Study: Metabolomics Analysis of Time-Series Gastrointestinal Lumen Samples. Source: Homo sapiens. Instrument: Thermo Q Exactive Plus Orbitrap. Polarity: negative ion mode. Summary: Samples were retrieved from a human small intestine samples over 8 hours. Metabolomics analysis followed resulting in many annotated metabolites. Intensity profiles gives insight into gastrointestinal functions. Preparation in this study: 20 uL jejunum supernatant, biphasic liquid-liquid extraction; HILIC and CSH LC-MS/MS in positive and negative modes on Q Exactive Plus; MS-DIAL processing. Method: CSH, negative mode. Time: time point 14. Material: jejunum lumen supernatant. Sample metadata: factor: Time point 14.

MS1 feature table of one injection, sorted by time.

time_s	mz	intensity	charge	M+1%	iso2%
332	675.5107	1.4e5	-	-	-
332	118.6028	1.3e5	-	-	-
332	1212.7536	1.3e5	-	-	-
332	135.0343	2.6e5	-	-	-
333	143.1062	3.2e5	-	-	-
333	212.0514	2.6e5	-	-	-
333	537.3974	1.9e5	-	-	-
333	121.0279	1.4e5	-	-	-
333	336.9630	1.3e5	-	-	-
334	818.5901	6.9e5	1	61	-
334	211.2260	2.4e5	-	-	-
334	212.0993	2.1e5	-	-	-
334	232.9782	2.2e5	-	-	-
334	300.9113	1.1e5	-	-	-
335	171.1376	1.9e5	-	-	-
336	892.6167	5.2e5	1	66	25
336	445.2201	2.8e5	-	-	-
336	213.0224	1.4e5	-	-	-
337	175.9518	1.1e5	-	-	-
337	137.0259	1.3e5	-	-	-
338	288.9077	2.4e5	-	-	-
338	602.5032	1.3e5	-	-	-
338	212.1274	1.0e6	-	-	-
338	233.9231	1.7e5	-	-	-
338	374.8932	1.1e5	-	-	-
339	839.5872	1.2e5	1	38	-
339	439.2822	1.3e5	-	-	-
339	535.4718	9.9e4	-	-	-
339	815.5433	2.2e5	1	76	55
339	924.6432	2.2e5	1	59	-
339	276.9419	1.4e5	-	-	-
339	116.9269	1.3e5	-	-	-
339	812.6160	1.2e5	-	-	-
339	370.8674	1.2e5	-	-	-
339	336.9631	1.1e5	-	-	-
339	561.4871	8.7e5	1	35	5
339	777.5636	1.4e5	-	-	-
339	292.9449	1.2e5	-	-	-
341	213.0194	1.4e5	-	-	-
341	599.4989	3.0e5	1	48	-
341	262.0201	1.8e5	-	-	-
341	215.0809	1.0e5	-	-	-
341	596.5245	4.8e5	1	38	-
341	582.5090	2.0e5	-	-	-
341	876.6228	1.6e5	-	-	-
341	536.5027	1.1e5	-	-	-
342	387.0250	1.5e5	-	-	-
342	236.9703	1.3e5	-	-	-
342	792.5748	1.0e5	-	-	-
342	394.2616	1.5e5	-	-	-
342	269.2479	1.2e5	-	-	-
343	135.0343	2.1e5	-	-	-
344	409.2433	1.0e5	-	-	-
344	142.0395	1.0e5	-	-	-
344	156.9419	1.7e5	-	-	-
345	414.8862	1.2e5	-	-	-
345	525.3780	1.2e5	-	-	-
345	201.0242	9.9e4	-	-	-
345	212.1332	1.0e6	-	-	-
345	297.9966	1.5e5	-	-	-
345	155.9454	2.1e5	-	-	-
345	335.0764	1.2e5	-	-	-
346	370.2431	1.3e5	-	-	-
346	486.8990	1.3e5	-	-	-
346	598.4957	1.1e5	-	-	-
347	135.0342	2.3e5	-	-	-
347	212.0993	1.8e5	-	-	-
347	137.0260	1.5e5	-	-	-
347	213.0217	1.4e5	-	-	-
347	114.9347	1.0e5	-	-	-
347	234.9197	2.7e5	-	-	-
347	240.9446	1.0e5	-	-	-
348	804.5745	1.2e5	-	-	-
348	404.8957	1.3e5	-	-	-
349	209.9334	1.0e5	-	-	-
349	116.9709	1.8e5	-	-	-
349	627.3374	1.5e5	-	-	-
349	334.1055	1.1e5	-	-	-
349	805.5790	1.0e5	-	-	-
349	699.5192	1.0e5	-	-	-
351	212.1333	1.1e6	-	-	-
351	626.3353	1.8e5	-	-	-
351	635.4873	1.3e5	-	-	-
351	649.5031	6.8e5	1	42	-
351	625.4589	4.1e5	1	41	40
352	561.4871	8.1e5	-	-	-
352	906.6329	8.9e5	1	56	30
353	562.4905	3.4e5	-	-	-
353	213.1352	1.7e5	-	-	-
353	135.0342	2.6e5	-	-	-
354	491.3760	2.0e5	-	-	-
354	118.0282	2.0e5	-	-	-
354	396.9293	1.5e5	-	-	-
354	215.0813	1.0e5	-	-	-
354	227.2006	1.1e5	-	-	-
354	525.3777	1.1e5	-	-	-
354	574.4957	3.0e5	-	-	-
354	571.4962	2.3e5	1	56	24
354	213.1322	1.4e5	-	-	-
354	493.3715	1.3e5	-	-	-
